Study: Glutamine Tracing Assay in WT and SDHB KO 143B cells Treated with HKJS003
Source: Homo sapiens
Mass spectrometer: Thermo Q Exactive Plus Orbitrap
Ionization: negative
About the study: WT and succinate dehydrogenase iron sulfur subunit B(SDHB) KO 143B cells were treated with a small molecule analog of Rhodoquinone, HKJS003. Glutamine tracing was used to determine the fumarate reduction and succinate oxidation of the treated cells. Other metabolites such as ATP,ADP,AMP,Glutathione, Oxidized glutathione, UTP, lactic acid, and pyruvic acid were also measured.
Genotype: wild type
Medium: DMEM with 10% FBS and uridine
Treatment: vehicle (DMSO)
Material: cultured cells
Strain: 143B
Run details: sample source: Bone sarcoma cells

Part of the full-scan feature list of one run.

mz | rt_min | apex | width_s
118.932 | 15.19 | 5.3e4 | 26
72.992 | 15.24 | 7.9e4 | 26
109.003 | 15.24 | 6.6e4 | 14
158.054 | 15.24 | 5.8e4 | 17
124.014 | 15.24 | 5.6e4 | 7
106.044 | 15.24 | 5.5e4 | 7
201.089 | 15.24 | 5.5e4 | 12
172.105 | 15.26 | 8.0e4 | 62
118.004 | 15.26 | 6.9e4 | 7
182.963 | 15.26 | 6.2e4 | 29
180.989 | 15.26 | 6.2e4 | 14
188.046 | 15.26 | 5.9e4 | 12
197.082 | 15.26 | 5.9e4 | 7
215.057 | 15.26 | 5.3e4 | 6
217.084 | 15.26 | 5.2e4 | 7
122.032 | 15.26 | 5.2e4 | 16
117.019 | 15.31 | 1.6e5 | 9
161.913 | 15.31 | 7.9e4 | 77
144.074 | 15.31 | 7.3e4 | 58
179.071 | 15.34 | 5.3e4 | 16
149.060 | 15.36 | 6.4e4 | 36
84.989 | 15.43 | 5.9e4 | 20
163.039 | 15.46 | 6.9e4 | 51
235.953 | 15.46 | 6.4e4 | 4
118.932 | 15.48 | 5.8e4 | 9
99.027 | 15.48 | 5.4e4 | 30
158.089 | 15.51 | 5.6e4 | 49
117.020 | 15.53 | 2.2e5 | 10
123.038 | 15.53 | 9.2e4 | 33
108.032 | 15.53 | 6.4e4 | 10
150.001 | 15.53 | 6.2e4 | 35
183.102 | 15.53 | 5.2e4 | 19
183.138 | 15.55 | 6.4e4 | 49
154.959 | 15.58 | 7.0e4 | 43
118.950 | 15.58 | 5.6e4 | 6
136.949 | 15.60 | 5.2e4 | 13
109.003 | 15.63 | 1.1e5 | 19
180.041 | 15.63 | 9.9e4 | 30
194.057 | 15.63 | 8.0e4 | 45
121.003 | 15.63 | 7.1e4 | 12
125.060 | 15.63 | 5.5e4 | 10
216.052 | 15.63 | 5.4e4 | 9
118.004 | 15.65 | 1.6e5 | 22
112.003 | 15.65 | 8.5e4 | 19
197.058 | 15.65 | 8.1e4 | 23
102.018 | 15.65 | 6.9e4 | 42
84.989 | 15.65 | 6.7e4 | 39
133.944 | 15.67 | 6.7e4 | 49
99.027 | 15.67 | 5.8e4 | 13
98.966 | 15.67 | 5.4e4 | 9
152.071 | 15.67 | 5.2e4 | 16
217.084 | 15.70 | 8.6e4 | 23
164.057 | 15.70 | 8.3e4 | 17
72.992 | 15.70 | 7.8e4 | 30
131.043 | 15.70 | 7.5e4 | 19
156.041 | 15.70 | 7.0e4 | 25
117.020 | 15.72 | 3.8e5 | 17
220.084 | 15.72 | 1.2e5 | 10
164.065 | 15.72 | 1.1e5 | 22
187.073 | 15.72 | 1.0e5 | 30
186.067 | 15.72 | 1.0e5 | 30
201.089 | 15.72 | 9.3e4 | 22
119.043 | 15.72 | 8.8e4 | 30
95.060 | 15.72 | 8.8e4 | 32
137.071 | 15.72 | 8.6e4 | 12
149.082 | 15.72 | 8.5e4 | 20
158.054 | 15.72 | 8.2e4 | 29
197.083 | 15.72 | 8.1e4 | 23
181.051 | 15.72 | 8.0e4 | 17
84.027 | 15.72 | 7.8e4 | 40
165.066 | 15.72 | 7.7e4 | 49
165.030 | 15.72 | 7.5e4 | 13
186.041 | 15.72 | 7.5e4 | 20
188.082 | 15.72 | 7.5e4 | 19
122.071 | 15.72 | 7.4e4 | 30
160.070 | 15.72 | 7.2e4 | 25
139.061 | 15.72 | 7.2e4 | 7
168.077 | 15.72 | 7.1e4 | 22
209.068 | 15.72 | 6.9e4 | 6
270.111 | 15.72 | 6.8e4 | 4
149.071 | 15.72 | 6.1e4 | 9
163.069 | 15.72 | 5.8e4 | 10
265.085 | 15.72 | 5.7e4 | 4
118.932 | 15.72 | 5.3e4 | 13
148.070 | 15.72 | 5.2e4 | 9
243.063 | 15.72 | 5.2e4 | 6
164.071 | 15.80 | 7.7e4 | 25
179.071 | 15.80 | 6.5e4 | 7
106.036 | 15.80 | 6.5e4 | 13
156.066 | 15.80 | 5.5e4 | 12
158.089 | 15.84 | 6.9e4 | 22
182.963 | 15.84 | 5.9e4 | 20
117.020 | 15.89 | 2.6e5 | 6
163.039 | 15.89 | 6.8e4 | 22
183.138 | 15.89 | 6.6e4 | 19
176.941 | 15.89 | 5.3e4 | 17
215.057 | 15.92 | 9.0e4 | 29
172.105 | 15.92 | 6.8e4 | 22
188.046 | 15.92 | 6.8e4 | 9
197.083 | 15.92 | 6.7e4 | 7
154.946 | 15.92 | 6.3e4 | 27
121.003 | 15.92 | 6.2e4 | 9
188.082 | 15.92 | 5.8e4 | 6
204.077 | 15.92 | 5.8e4 | 7
216.052 | 15.92 | 5.5e4 | 9
235.953 | 15.92 | 5.3e4 | 6
140.071 | 15.96 | 7.7e4 | 159
92.013 | 15.96 | 6.3e4 | 6
211.134 | 15.96 | 5.5e4 | 6
207.052 | 15.96 | 5.2e4 | 9
98.966 | 16.04 | 5.5e4 | 14
160.892 | 16.04 | 5.3e4 | 9
117.020 | 16.06 | 1.8e5 | 6
118.932 | 16.06 | 6.4e4 | 13
156.066 | 16.06 | 6.1e4 | 16
149.060 | 16.06 | 5.4e4 | 22
150.001 | 16.08 | 6.8e4 | 30
144.074 | 16.11 | 5.7e4 | 17
117.020 | 16.13 | 3.9e5 | 7
172.070 | 16.13 | 9.3e4 | 23
147.019 | 16.13 | 6.8e4 | 20
102.018 | 16.13 | 6.4e4 | 19
137.071 | 16.13 | 6.4e4 | 23
174.041 | 16.16 | 1.1e5 | 6
108.032 | 16.16 | 8.0e4 | 9
119.043 | 16.16 | 7.1e4 | 9
216.052 | 16.16 | 6.8e4 | 9
207.052 | 16.16 | 6.7e4 | 13
121.059 | 16.16 | 6.3e4 | 9
174.030 | 16.16 | 5.6e4 | 13
125.071 | 16.16 | 5.6e4 | 14
172.105 | 16.18 | 6.8e4 | 9
111.008 | 16.20 | 6.9e4 | 88
158.089 | 16.23 | 6.7e4 | 7
152.071 | 16.23 | 5.5e4 | 7
123.067 | 16.30 | 7.7e4 | 9
181.051 | 16.30 | 6.7e4 | 16
117.020 | 16.33 | 3.3e5 | 7
215.057 | 16.33 | 9.8e4 | 19
106.036 | 16.33 | 7.9e4 | 6
131.043 | 16.33 | 7.6e4 | 25
238.074 | 16.33 | 6.8e4 | 6
106.043 | 16.33 | 6.8e4 | 13
149.071 | 16.33 | 6.2e4 | 7
195.052 | 16.33 | 6.0e4 | 9
187.081 | 16.33 | 6.0e4 | 9
174.030 | 16.35 | 7.2e4 | 9
125.071 | 16.40 | 5.9e4 | 13
106.044 | 16.42 | 8.6e4 | 9
179.071 | 16.42 | 6.2e4 | 9
